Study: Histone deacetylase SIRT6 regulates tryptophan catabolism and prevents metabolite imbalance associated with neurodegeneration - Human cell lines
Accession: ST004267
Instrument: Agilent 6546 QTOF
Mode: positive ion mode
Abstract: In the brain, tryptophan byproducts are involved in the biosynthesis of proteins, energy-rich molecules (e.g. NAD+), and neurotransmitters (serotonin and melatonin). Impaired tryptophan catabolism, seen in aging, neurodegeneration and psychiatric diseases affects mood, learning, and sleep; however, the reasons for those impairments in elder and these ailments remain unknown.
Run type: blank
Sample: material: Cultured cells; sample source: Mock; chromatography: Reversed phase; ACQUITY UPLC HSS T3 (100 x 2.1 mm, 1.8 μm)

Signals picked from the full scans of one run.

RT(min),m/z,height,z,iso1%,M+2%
2.24,261.155,1.2e4,-,-,-
2.24,176.091,1.2e4,-,-,-
2.24,71.060,1.2e4,-,-,-
2.24,156.042,1.2e4,-,-,-
2.24,174.991,1.1e4,-,-,-
2.24,124.039,1.1e4,-,-,-
2.24,188.091,1.1e4,-,-,-
2.24,204.133,1.1e4,-,-,-
2.24,178.107,1.1e4,-,-,-
2.24,176.055,1.0e4,-,-,-
2.24,174.112,1.0e4,-,-,-
2.24,220.081,9.6e3,-,-,-
2.24,181.070,9.3e3,-,-,-
2.24,214.118,9.2e3,-,-,-
2.26,129.052,6.3e4,-,-,-
2.26,650.944,3.5e4,1,20,-
2.26,113.021,2.9e4,-,-,-
2.26,205.028,2.8e4,-,-,-
2.26,124.097,2.1e4,-,-,-
2.26,260.159,1.7e4,-,-,-
2.26,185.984,1.6e4,-,-,-
2.26,358.995,1.6e4,-,-,-
2.26,259.092,1.5e4,-,-,-
2.26,666.940,1.5e4,-,-,-
2.26,261.144,1.2e4,-,-,-
2.26,227.011,1.0e4,-,-,-
2.26,225.170,9.8e3,-,-,-
2.26,269.972,9.0e3,-,-,-
2.28,230.982,4.2e4,-,-,-
2.28,175.107,3.0e4,-,-,-
2.28,140.987,2.8e4,-,-,-
2.28,282.943,2.6e4,-,-,-
2.28,61.028,1.7e4,-,-,-
2.28,202.029,1.5e4,-,-,-
2.28,115.086,1.5e4,-,-,-
2.28,325.976,1.4e4,-,-,-
2.28,106.023,1.3e4,-,-,-
2.28,156.138,1.2e4,-,-,-
2.28,310.998,1.1e4,-,-,-
2.28,627.917,1.1e4,-,-,-
2.28,202.987,1.0e4,-,-,-
2.28,174.034,9.8e3,-,-,-
2.28,258.109,9.7e3,-,-,-
2.28,267.979,9.5e3,-,-,-
2.28,172.977,9.3e3,-,-,-
2.31,190.082,2.3e4,-,-,-
2.31,159.112,1.9e4,-,-,-
2.31,238.035,1.7e4,-,-,-
2.31,141.031,1.2e4,-,-,-
2.33,234.946,7.1e4,-,-,-
2.33,188.127,6.4e4,-,-,-
2.33,94.065,4.4e4,-,-,-
2.33,222.133,1.5e4,-,-,-
2.33,201.086,1.4e4,-,-,-
2.33,117.054,1.3e4,-,-,-
2.33,98.060,1.2e4,-,-,-
2.35,202.107,1.8e4,-,-,-
2.35,203.139,1.1e4,-,-,-
2.35,114.055,1.0e4,-,-,-
2.37,137.983,2.0e4,-,-,-
2.37,210.923,1.8e4,-,-,-
2.39,120.076,2.3e4,-,-,-
2.39,450.128,1.6e4,-,-,-
2.39,236.947,1.4e4,-,-,-
2.39,155.046,1.1e4,-,-,-
2.41,153.065,5.2e4,-,-,-
2.41,186.123,3.6e4,-,-,-
2.41,251.949,1.6e4,-,-,-
2.41,144.982,1.5e4,-,-,-
2.41,202.997,1.3e4,-,-,-
2.41,154.084,1.3e4,-,-,-
2.41,133.113,1.2e4,-,-,-
2.41,235.949,9.4e3,-,-,-
2.41,315.202,9.1e3,-,-,-
2.43,87.044,2.5e4,-,-,-
2.43,189.123,1.6e4,-,-,-
2.43,146.092,1.5e4,-,-,-
2.45,268.175,5.8e4,-,-,-
2.45,101.023,5.7e4,-,-,-
2.45,86.060,4.6e4,-,-,-
2.45,89.059,2.2e4,-,-,-
2.45,108.042,1.7e4,-,-,-
2.45,119.034,1.6e4,-,-,-
2.45,189.052,1.4e4,-,-,-
2.45,282.190,1.3e4,-,-,-
2.45,257.932,9.2e3,-,-,-
2.47,321.987,2.6e4,-,-,-
2.47,215.138,1.4e4,-,-,-
2.49,172.133,3.8e4,-,-,-
2.49,159.112,3.7e4,-,-,-
2.49,209.964,1.4e4,-,-,-
2.49,188.091,1.2e4,-,-,-
2.49,157.097,1.1e4,-,-,-
2.54,146.081,2.3e4,-,-,-
2.54,240.181,1.8e4,-,-,-
2.54,203.139,1.2e4,-,-,-
2.54,218.138,9.6e3,-,-,-
2.56,175.107,1.0e4,-,-,-
2.58,182.102,6.9e4,-,-,-
2.58,187.057,6.2e4,-,-,-
2.58,143.068,6.0e4,1,6,-
2.58,606.918,4.2e4,-,-,-
2.58,165.075,3.9e4,-,-,-
2.58,138.112,3.3e4,-,-,-
2.58,103.075,2.9e4,-,-,-
2.58,135.101,2.8e4,-,-,-
2.58,121.086,2.2e4,-,-,-
2.58,103.039,1.3e4,-,-,-
2.58,157.084,1.2e4,-,-,-
2.58,252.143,1.2e4,-,-,-
2.60,121.072,4.5e4,-,-,-
2.60,239.236,3.3e4,-,-,-
2.60,175.096,2.8e4,1,11,-
2.60,96.044,2.1e4,-,-,-
2.60,202.107,1.8e4,-,-,-
2.64,301.473,5.5e4,-,-,-
2.64,199.029,1.3e4,-,-,-
2.64,189.123,1.2e4,-,-,-
2.66,303.073,4.8e4,-,-,-
2.66,298.104,3.1e4,-,-,-
2.66,142.086,3.1e4,-,-,-
2.66,233.099,1.2e4,-,-,-
2.66,296.089,1.1e4,-,-,-
2.68,378.070,4.6e4,-,-,-
2.68,240.074,2.9e4,-,-,-
2.68,578.914,2.8e4,-,-,-
2.68,353.110,2.7e4,-,-,-
2.68,285.278,2.7e4,-,-,-
2.68,240.063,2.5e4,-,-,-
2.68,302.099,2.2e4,-,-,-
2.68,321.131,1.2e4,-,-,-
2.68,156.138,1.2e4,-,-,-
2.68,60.055,9.6e3,-,-,-
2.68,210.133,9.2e3,-,-,-
2.70,146.081,3.4e4,-,-,-
2.70,166.097,2.7e4,-,-,-
2.70,128.070,1.9e4,-,-,-
2.70,301.975,1.1e4,-,-,-
2.70,112.075,1.0e4,-,-,-
2.72,183.160,3.2e4,-,-,-
2.72,116.052,9.8e3,-,-,-
2.72,232.980,9.4e3,-,-,-
2.74,160.028,4.0e4,-,-,-
2.74,178.122,1.3e4,-,-,-
2.76,537.886,1.2e4,-,-,-
2.79,151.048,1.0e4,-,-,-
2.81,116.016,3.7e4,-,-,-
2.81,128.950,1.2e4,-,-,-
2.83,169.047,1.2e4,-,-,-
2.83,94.065,1.1e4,-,-,-
2.83,198.123,1.1e4,-,-,-
2.85,236.124,5.6e4,-,-,-
2.85,219.097,4.4e4,-,-,-
2.85,241.079,4.3e4,-,-,-
2.87,173.128,1.7e4,-,-,-
2.87,217.154,1.1e4,-,-,-
2.87,262.102,9.6e3,-,-,-
2.89,216.195,1.9e4,-,-,-
2.91,111.091,5.4e4,-,-,-
2.91,347.228,1.6e4,-,-,-
2.93,199.987,7.5e4,-,-,-
2.93,89.008,1.7e4,-,-,-
2.93,309.471,1.5e4,-,-,-
2.95,90.008,3.9e4,-,-,-
2.95,264.218,3.0e4,1,19,-
2.95,375.297,2.4e4,1,30,-
2.95,122.964,1.6e4,-,-,-
2.95,112.087,1.3e4,-,-,-
2.95,305.244,1.1e4,-,-,-
2.95,179.990,1.1e4,-,-,-
2.95,85.076,9.8e3,-,-,-
2.97,88.509,2.8e4,-,-,-
2.97,180.989,1.0e4,-,-,-
3.02,171.992,5.2e4,-,-,-
3.02,156.966,2.9e4,-,-,-
3.02,146.153,1.6e4,-,-,-
3.02,247.128,1.1e4,-,-,-
3.02,208.943,1.0e4,-,-,-
3.04,143.068,1.8e4,-,-,-
3.04,121.086,1.7e4,-,-,-
3.04,68.993,1.7e4,-,-,-
3.04,96.961,1.6e4,-,-,-
3.04,151.035,1.6e4,-,-,-
3.04,102.034,1.6e4,-,-,-
3.04,113.023,1.4e4,-,-,-
3.04,53.018,1.3e4,-,-,-
3.04,144.138,1.3e4,-,-,-
3.04,158.011,1.0e4,-,-,-
3.04,271.089,9.5e3,-,-,-
3.04,149.952,9.0e3,-,-,-
3.06,216.134,1.6e4,-,-,-
3.08,143.039,4.0e4,-,-,-
3.08,138.091,3.2e4,-,-,-
3.08,82.026,1.5e4,-,-,-
3.08,101.059,1.4e4,-,-,-
3.10,594.918,1.0e4,-,-,-
3.12,130.966,4.8e4,-,-,-
3.12,135.101,4.4e4,-,-,-
3.12,59.049,4.1e4,-,-,-
3.12,152.128,3.9e4,-,-,-
